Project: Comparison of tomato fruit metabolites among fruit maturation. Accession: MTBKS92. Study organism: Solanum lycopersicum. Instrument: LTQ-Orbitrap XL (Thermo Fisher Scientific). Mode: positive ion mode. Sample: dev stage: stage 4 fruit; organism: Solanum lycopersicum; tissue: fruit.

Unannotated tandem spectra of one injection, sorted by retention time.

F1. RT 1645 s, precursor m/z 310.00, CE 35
mz 123.96 int 95
mz 178.87 int 200
mz 182.03 int 45
mz 183.91 int 63
mz 199.78 int 48
mz 223.80 int 62
mz 234.08 int 58
mz 235.81 int 49
mz 249.96 int 37
mz 251.84 int 105
mz 263.84 int 329
mz 264.71 int 42
mz 273.28 int 81
mz 288.99 int 114
mz 291.76 int 999
mz 292.92 int 325
mz 306.75 int 49

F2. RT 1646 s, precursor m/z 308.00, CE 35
mz 154.94 int 1
mz 189.80 int 1
mz 193.84 int 1
mz 230.76 int 1
mz 239.75 int 1
mz 247.09 int 1
mz 248.73 int 1
mz 249.93 int 1
mz 261.91 int 1
mz 266.71 int 1
mz 271.71 int 1
mz 272.85 int 1
mz 281.83 int 1
mz 286.98 int 1
mz 292.33 int 1
mz 306.09 int 1
mz 307.62 int 999

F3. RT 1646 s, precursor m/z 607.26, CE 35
mz 607.02 int 999

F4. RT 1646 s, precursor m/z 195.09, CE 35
mz 148.94 int 1
mz 194.72 int 999

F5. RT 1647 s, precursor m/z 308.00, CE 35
mz 140.06 int 45
mz 200.81 int 81
mz 204.11 int 59
mz 223.02 int 71
mz 231.93 int 103
mz 246.74 int 154
mz 247.87 int 110
mz 248.89 int 161
mz 249.76 int 32
mz 252.81 int 49
mz 262.75 int 120
mz 263.88 int 48
mz 276.28 int 107
mz 279.87 int 78
mz 281.71 int 31
mz 288.33 int 39
mz 289.78 int 999
mz 290.74 int 830

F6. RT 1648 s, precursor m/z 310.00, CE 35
mz 138.82 int 1
mz 151.94 int 1
mz 163.01 int 1
mz 167.88 int 1
mz 233.85 int 1
mz 235.87 int 1
mz 249.78 int 1
mz 251.08 int 1
mz 251.84 int 1
mz 264.79 int 1
mz 267.13 int 1
mz 267.73 int 2
mz 281.88 int 1
mz 282.84 int 1
mz 284.19 int 1
mz 291.68 int 3
mz 292.79 int 1
mz 309.65 int 999

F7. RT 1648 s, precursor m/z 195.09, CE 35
mz 112.95 int 1
mz 136.86 int 1
mz 138.90 int 1
mz 150.86 int 1
mz 166.98 int 1
mz 176.80 int 1
mz 194.74 int 999

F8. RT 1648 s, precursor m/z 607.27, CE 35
mz 607.00 int 999

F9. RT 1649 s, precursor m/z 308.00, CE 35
mz 307.69 int 999

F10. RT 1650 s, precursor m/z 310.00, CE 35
mz 154.95 int 30
mz 180.08 int 34
mz 207.81 int 78
mz 263.71 int 583
mz 264.83 int 39
mz 273.78 int 55
mz 291.79 int 999
mz 292.83 int 304
mz 294.99 int 65
mz 301.24 int 35

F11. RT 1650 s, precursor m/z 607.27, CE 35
mz 607.00 int 999

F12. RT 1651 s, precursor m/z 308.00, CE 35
mz 111.91 int 1
mz 215.80 int 1
mz 247.84 int 1
mz 248.78 int 1
mz 249.81 int 1
mz 265.71 int 3
mz 270.75 int 1
mz 271.82 int 1
mz 276.01 int 1
mz 280.77 int 1
mz 282.71 int 1
mz 290.31 int 3
mz 290.93 int 1
mz 298.97 int 1
mz 307.66 int 999

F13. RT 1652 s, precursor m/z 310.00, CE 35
mz 208.00 int 1
mz 211.89 int 1
mz 265.16 int 1
mz 273.74 int 1
mz 281.98 int 1
mz 283.86 int 1
mz 286.29 int 1
mz 290.99 int 1
mz 291.86 int 4
mz 292.93 int 1
mz 309.62 int 999

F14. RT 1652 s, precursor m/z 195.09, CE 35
mz 194.70 int 999

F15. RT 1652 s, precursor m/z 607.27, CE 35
mz 606.93 int 999

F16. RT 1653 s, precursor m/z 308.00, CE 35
mz 148.98 int 1
mz 168.81 int 1
mz 179.00 int 1
mz 226.81 int 1
mz 235.94 int 1
mz 249.94 int 1
mz 261.77 int 1
mz 266.71 int 1
mz 272.33 int 1
mz 272.97 int 1
mz 279.89 int 1
mz 284.28 int 1
mz 290.00 int 3
mz 290.81 int 1
mz 307.64 int 999

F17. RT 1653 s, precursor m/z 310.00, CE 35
mz 309.67 int 999

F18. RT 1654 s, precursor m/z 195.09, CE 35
mz 129.89 int 1
mz 148.98 int 1
mz 153.14 int 1
mz 154.82 int 1
mz 194.69 int 999

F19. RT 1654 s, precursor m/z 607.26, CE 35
mz 607.00 int 999

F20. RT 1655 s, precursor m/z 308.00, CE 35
mz 112.98 int 1
mz 181.82 int 1
mz 226.79 int 1
mz 233.82 int 1
mz 240.06 int 1
mz 247.73 int 1
mz 248.89 int 1
mz 266.71 int 1
mz 272.96 int 1
mz 274.98 int 1
mz 278.33 int 1
mz 279.71 int 1
mz 287.85 int 1
mz 289.81 int 2
mz 290.71 int 2
mz 299.11 int 1
mz 307.63 int 999

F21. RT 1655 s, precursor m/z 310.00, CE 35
mz 182.89 int 1
mz 224.98 int 1
mz 246.85 int 1
mz 250.80 int 1
mz 251.88 int 1
mz 256.81 int 1
mz 265.78 int 1
mz 267.71 int 3
mz 274.14 int 1
mz 280.00 int 1
mz 281.29 int 1
mz 291.74 int 2
mz 292.90 int 2
mz 293.78 int 1
mz 309.62 int 999

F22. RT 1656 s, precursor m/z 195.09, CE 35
mz 166.82 int 1
mz 176.96 int 1
mz 194.74 int 999

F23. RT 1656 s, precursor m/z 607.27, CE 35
mz 607.00 int 999

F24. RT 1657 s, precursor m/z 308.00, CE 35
mz 140.86 int 1
mz 167.99 int 1
mz 168.80 int 1
mz 194.85 int 1
mz 246.77 int 1
mz 247.77 int 1
mz 254.75 int 1
mz 259.01 int 1
mz 261.74 int 1
mz 262.84 int 1
mz 272.12 int 1
mz 272.97 int 1
mz 279.75 int 1
mz 289.24 int 1
mz 289.85 int 2
mz 290.71 int 3
mz 307.65 int 999

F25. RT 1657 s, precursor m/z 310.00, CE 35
mz 151.00 int 1
mz 166.89 int 1
mz 201.83 int 1
mz 217.92 int 1
mz 245.75 int 1
mz 249.06 int 1
mz 251.75 int 1
mz 264.78 int 1
mz 268.79 int 1
mz 273.88 int 1
mz 275.98 int 1
mz 285.97 int 1
mz 289.00 int 1
mz 291.75 int 3
mz 292.94 int 2
mz 300.84 int 1
mz 309.62 int 999

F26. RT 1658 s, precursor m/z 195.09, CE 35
mz 108.85 int 1
mz 194.70 int 999

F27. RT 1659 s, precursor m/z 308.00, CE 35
mz 144.97 int 1
mz 184.82 int 1
mz 244.93 int 1
mz 247.74 int 1
mz 261.79 int 1
mz 270.21 int 1
mz 272.76 int 1
mz 289.36 int 1
mz 289.98 int 2
mz 290.88 int 1
mz 297.96 int 1
mz 307.64 int 999

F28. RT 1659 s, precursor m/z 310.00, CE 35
mz 309.70 int 999

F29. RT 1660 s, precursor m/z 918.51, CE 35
mz 272.92 int 7
mz 414.09 int 33
mz 415.21 int 7
mz 432.10 int 136
mz 433.15 int 5
mz 576.26 int 11
mz 594.06 int 65
mz 595.25 int 11
mz 738.23 int 8
mz 739.25 int 9
mz 756.18 int 42
mz 757.27 int 19
mz 885.50 int 9
mz 900.19 int 108
mz 901.25 int 127
mz 913.76 int 17
mz 914.60 int 6
mz 918.26 int 999

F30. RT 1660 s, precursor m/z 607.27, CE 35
mz 607.03 int 999
